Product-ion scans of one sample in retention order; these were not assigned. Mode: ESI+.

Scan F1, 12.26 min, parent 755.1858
99.0825 3
117.0918 5
157.1046 3
175.1328 7
366.2284 4
380.2478 3
389.2448 3
409.2633 4
424.2746 3
439.2871 3
447.2898 3
453.2887 4
482.3297 3
482.8141 4
525.3442 4
598.3961 3
606.4092 3
651.4260 3
679.4533 3
706.1506 5
706.4832 9
706.8155 5
710.9728 6
711.4755 4
737.5005 5
752.5148 3
753.5610 3
755.1783 100

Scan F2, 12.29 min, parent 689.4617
117.0859 9
137.1046 8
144.0739 15
166.0885 9
175.1351 8
373.2431 7
426.2675 8
490.8125 9
526.3412 10
548.3503 8
555.3666 7
585.3775 14
621.4145 7
686.8093 16
687.4595 12
689.4548 100

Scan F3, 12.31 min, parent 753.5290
89.0619 29
108.0865 31
117.0924 51
144.0757 39
366.2282 57
389.2584 38
395.2559 30
409.2629 33
424.2753 31
438.2846 31
447.2937 49
453.2902 44
467.3061 28
505.3351 51
511.3363 40
525.3511 56
540.3612 56
569.3745 29
578.3667 28
665.4341 28
679.4731 37
706.1516 68
706.4819 100
706.8124 76
707.1442 35
709.4783 39
722.4822 39
737.4950 32

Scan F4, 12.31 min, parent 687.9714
489.3159 61
541.3413 59
614.3897 67
684.6516 51
685.0457 100
685.4432 66
686.4669 73

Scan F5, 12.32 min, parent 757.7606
99.0812 3
117.0913 3
175.1362 3
706.1485 4
706.4720 4
754.8462 61
754.9230 5
755.0118 4
755.1802 100
755.5145 66
755.7601 5
755.8524 32
756.1905 15

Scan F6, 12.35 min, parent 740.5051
89.0588 4
117.0909 5
351.2238 4
380.2507 6
389.2582 4
409.2632 4
433.2292 4
460.7993 5
599.4964 7
621.4078 6
665.4462 4
700.4716 4
722.4853 5
722.7235 5
736.7345 22
736.9923 18
737.2380 22
737.4937 18
737.7474 5
738.2361 4
740.5060 100

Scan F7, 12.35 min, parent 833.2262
99.0807 3
117.0904 4
186.1269 3
215.1466 3
307.2606 3
313.2008 4
351.2218 3
367.2230 3
380.2396 3
421.2457 3
425.2664 5
447.2929 3
454.2807 4
483.3072 3
505.3301 3
512.3289 5
512.8284 4
583.3941 3
599.3883 3
621.4174 3
657.4303 3
706.4893 3
711.4585 4
715.4711 3
769.4890 3
817.2883 3
827.5353 3
833.2284 100

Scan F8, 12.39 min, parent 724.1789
117.0919 25
175.1338 15
351.2226 12
371.2368 13
380.2458 19
389.2460 17
409.2677 26
409.7721 15
438.2981 14
438.7900 16
439.2744 12
447.2963 24
467.3074 32
467.8103 15
468.3001 12
505.3311 22
525.3564 22
533.3420 15
554.3628 18
563.3687 21
612.4067 17
621.4066 26
623.5056 13
679.4514 26
721.4696 20
721.9688 28
722.2285 91
722.4739 100

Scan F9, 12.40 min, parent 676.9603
607.3831 100

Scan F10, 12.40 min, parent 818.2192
117.0902 9
157.1212 6
175.1321 6
351.2305 5
371.2419 5
409.2569 4
432.2671 6
438.2899 4
447.2889 6
461.2881 6
467.3093 5
490.3114 5
495.3182 5
496.3284 10
519.3262 6
548.3491 6
548.8693 4
549.3567 4
606.3865 5
622.4213 5
664.4395 4
664.9431 4
725.4908 7
737.4977 4
781.5301 5
814.5558 6
816.5453 9
818.2204 100

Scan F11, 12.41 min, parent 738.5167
117.0892 6
175.1343 5
291.2140 4
345.2092 4
409.2682 5
431.2767 4
431.9485 5
433.2321 5
438.2967 5
466.2850 5
468.3037 7
489.3248 5
496.3390 6
496.8303 5
518.3415 5
525.3519 9
555.3616 4
578.3768 5
599.5013 9
600.5126 6
643.4067 4
679.4636 8
725.7253 6
725.9753 5
736.4855 68
736.5980 6
736.7354 100
736.9858 100

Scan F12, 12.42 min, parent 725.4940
117.0896 2
175.1347 3
244.1670 2
380.2451 5
389.2538 5
409.2633 4
438.2880 7
438.7914 3
447.2887 5
467.3091 5
467.8115 3
496.3324 3
496.8329 5
505.3284 5
525.3530 5
525.8475 4
554.8696 3
563.3787 3
621.4194 2
622.4141 2
679.4598 3
685.4322 2
706.1393 2
721.9716 5
722.2156 6
722.4806 6
722.7244 3
725.4932 100

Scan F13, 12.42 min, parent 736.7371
117.0893 7
133.0877 8
175.1308 7
247.8296 7
371.2366 6
388.2346 6
402.2576 6
409.2631 7
438.2871 7
446.2647 6
447.3011 7
460.2907 6
460.8057 6
489.3182 6
490.3200 7
496.3271 8
547.8670 8
563.3594 9
583.3836 8
599.4891 7
606.8967 7
607.4102 6
679.4649 8
701.4669 7
723.4864 10
733.2398 10
733.4825 11
736.7330 100

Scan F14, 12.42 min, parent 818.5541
117.0902 4
151.0836 4
157.1181 6
307.2576 3
374.2266 3
403.2501 4
403.7505 4
404.2461 4
409.2716 5
432.2515 4
447.2851 5
461.2902 3
467.3125 6
496.3242 3
497.3138 3
519.3360 3
525.3583 4
548.3488 4
549.3414 4
621.4219 5
635.4150 4
737.4820 4
795.5375 4
816.0627 4
816.3182 6
816.5665 3
817.0332 12
818.5546 100

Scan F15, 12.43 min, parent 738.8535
117.0911 4
351.2257 4
389.2609 5
402.2596 5
431.2794 6
433.2229 5
433.2701 5
438.2807 6
438.7949 4
467.3107 10
489.3230 6
496.8293 4
505.3275 5
511.3299 4
518.8444 4
525.3466 5
563.3712 5
599.4979 4
621.3950 4
650.4136 4
722.4833 4
723.4971 7
735.4762 5
736.2160 4
736.4886 69
736.7383 100
736.9876 60
737.2349 36

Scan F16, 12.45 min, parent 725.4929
117.0903 2
175.1332 2
233.1731 2
273.1839 2
351.2279 3
371.2393 3
380.2438 3
389.2507 4
409.2641 7
409.7742 4
438.2918 7
438.7784 2
447.2937 5
467.3096 8
467.8122 4
496.3300 5
496.8318 3
505.3405 5
525.3542 6
525.8509 2
554.3694 3
583.3967 3
621.4194 5
679.4648 4
722.2294 4
722.4781 5
722.7319 3
725.4937 100

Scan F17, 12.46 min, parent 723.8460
117.0910 46
175.1306 50
186.1224 39
215.1463 39
233.1731 38
371.2369 31
380.2497 53
380.7498 33
389.2525 54
409.2686 70
409.7673 38
438.2895 100
438.7895 49
447.2938 77
467.3092 94
467.8102 49
496.3250 65
496.8257 38
505.3392 44
525.3552 68
525.8499 57
554.3750 55
563.3771 35
583.3997 37
621.4130 51
679.4525 67
721.9787 40
722.2272 59

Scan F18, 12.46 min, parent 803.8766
99.0817 5
117.0919 3
133.0859 5
175.1334 3
333.1892 4
351.2170 3
380.2467 3
409.2648 4
410.7591 4
438.7834 3
439.2734 4
447.2847 3
467.3067 4
467.8107 3
496.3312 3
497.3216 3
504.3287 3
505.3370 3
507.3122 3
526.3592 3
554.3706 3
555.3650 4
563.3738 3
613.4069 3
700.4576 4
737.4958 5
795.5449 3
803.8791 100

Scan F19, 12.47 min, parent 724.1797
117.0904 50
175.1332 24
322.2019 25
351.2253 25
371.2427 25
380.2469 41
389.2510 52
409.2680 57
429.2802 26
438.2871 80
438.7899 35
447.2946 58
467.3113 100
467.8096 48
487.3290 25
496.3290 64
496.8345 51
505.3339 37
525.3506 60
526.3505 30
554.3735 38
554.8748 28
563.3745 48
583.3956 32
621.4134 47
679.4568 46
722.2338 29
722.4777 60

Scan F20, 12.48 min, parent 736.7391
117.0934 9
175.1326 6
373.7516 7
389.2515 5
397.2450 5
402.2596 6
409.2632 6
431.2793 12
453.2858 5
460.3014 9
489.3243 7
489.8347 7
496.3270 5
496.8333 6
505.3408 6
511.3339 5
518.3433 5
525.3586 10
533.3521 5
547.3542 6
548.3641 5
621.4181 5
679.4493 5
723.4807 6
734.2117 5
734.2572 5
734.7819 6
736.7361 100

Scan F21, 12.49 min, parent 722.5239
117.0910 38
157.1207 28
175.1332 24
233.1722 23
331.2151 23
342.2203 26
351.2217 35
380.2485 27
380.7507 26
389.2502 32
409.2639 100
409.7699 31
438.2859 81
438.7894 29
447.2900 73
467.3086 78
467.8064 45
496.3314 71
496.8264 30
497.3310 26
505.3335 46
525.3500 50
554.3734 38
554.8774 27
563.3744 39
583.3950 37
621.4214 44
679.4593 52

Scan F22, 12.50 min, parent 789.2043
99.0809 8
117.0916 5
133.0849 5
184.0729 4
233.8155 3
380.2448 6
409.2693 7
417.2635 4
438.2925 7
446.2837 5
467.3098 3
467.8136 4
475.3081 5
504.8294 4
533.8507 3
563.3747 3
612.4072 5
621.4167 3
695.4615 3
725.4927 3
726.1651 3
736.7345 4
737.5049 4
740.1654 4
769.5060 4
785.5305 4
786.5286 4
789.2032 100

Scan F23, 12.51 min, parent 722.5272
157.1067 33
175.1322 46
186.1217 36
351.2215 38
380.2476 52
380.7436 23
389.2513 78
409.2670 92
409.7705 52
438.2867 100
438.7904 36
447.2912 74
467.3098 100
467.8126 62
496.3290 72
496.8355 54
497.3282 24
505.3385 65
525.3507 46
525.8539 25
554.3730 44
554.8739 39
563.3747 43
612.4177 28
621.4190 59
641.4413 26
679.4606 53
680.4646 23

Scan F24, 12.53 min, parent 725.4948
99.0798 2
117.0903 3
157.1205 2
175.1346 2
186.1227 3
313.1979 3
351.2251 2
371.2394 2
380.2430 4
389.2493 4
409.2695 7
409.7672 3
438.2872 6
438.7893 4
447.2926 6
467.3090 5
467.8115 3
496.3314 5
496.8287 3
505.3309 5
525.3523 5
554.3751 4
563.3778 4
583.3912 4
621.4198 4
641.4261 2
679.4628 6
725.4952 100

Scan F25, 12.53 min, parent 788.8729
117.0900 6
157.1221 7
175.1306 6
330.2079 4
350.2196 4
389.2581 4
409.7665 5
438.2870 5
446.2855 5
446.7861 5
463.2907 4
475.8116 5
504.3255 6
505.3479 4
533.3439 8
561.3548 4
583.3898 5
621.4107 6
679.4562 8
737.4984 6
753.4976 4
773.7651 5
784.8199 4
785.0348 8
785.2734 4
785.5096 5
786.5081 5
788.8687 100

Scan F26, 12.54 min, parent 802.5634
99.0785 69
117.0907 100
157.1180 61
175.1280 56
388.2445 57
439.2732 55
447.2937 65
467.3077 92
507.3065 68
514.6568 60
526.3324 77
612.4164 62
671.4562 69
714.7479 56
725.4961 98
725.8395 71
738.5125 60
799.5633 72
800.5901 66
802.5647 58

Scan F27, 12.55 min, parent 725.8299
117.0910 5
313.2008 2
331.2092 2
342.2170 2
351.2255 4
371.2411 2
380.2458 4
380.7487 2
389.2495 4
409.2670 5
409.7686 2
438.2889 6
438.7925 2
447.2932 4
467.3063 5
467.8102 3
496.3290 6
496.8331 2
505.3325 4
525.3481 4
525.8534 2
554.3665 3
554.8708 2
563.3722 3
612.4157 2
621.4186 3
679.4570 4
725.8291 100

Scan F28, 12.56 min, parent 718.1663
115.0769 11
117.0882 12
157.1143 11
175.1332 10
215.1460 10
371.2448 10
380.2432 16
389.2490 17
409.2663 23
438.2869 38
447.2887 19
448.2916 12
467.3051 30
496.3280 24
505.3311 22
525.3513 20
563.3769 19
601.5170 11
621.4308 11
647.5537 15
679.4599 17
703.7136 11
714.4726 24
714.7235 88
714.9736 100
715.2214 47
715.4767 25
715.7227 12

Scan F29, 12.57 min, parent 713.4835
108.0841 75
115.0745 55
117.0908 75
137.1043 39
380.2448 100
387.2394 44
389.2466 88
403.2431 43
409.2663 43
429.2793 39
438.2903 67
447.2876 98
467.3122 69
496.3335 48
505.3314 46
525.3531 56
554.3743 40
563.3715 82
591.3965 40
607.3796 60
621.4106 46
643.5211 36
644.5270 57
647.5560 79
648.5670 70
711.4683 66

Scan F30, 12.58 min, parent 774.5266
117.0927 3
366.2233 4
380.2433 4
395.2489 4
409.2659 3
424.2675 5
453.2887 5
467.2943 3
467.8059 3
482.3166 3
489.2977 3
511.3348 3
525.3574 6
563.3616 3
569.3854 6
621.3997 4
725.4904 12
725.8328 10
726.1660 6
726.4972 6
737.5140 4
767.5062 6
773.0103 19
774.5280 100

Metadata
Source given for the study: food metagenome
Acquired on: maXis
Extract: ethanol-water
Material: food
Method: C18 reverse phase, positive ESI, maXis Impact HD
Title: GFOP - Food - Plate1-26;28
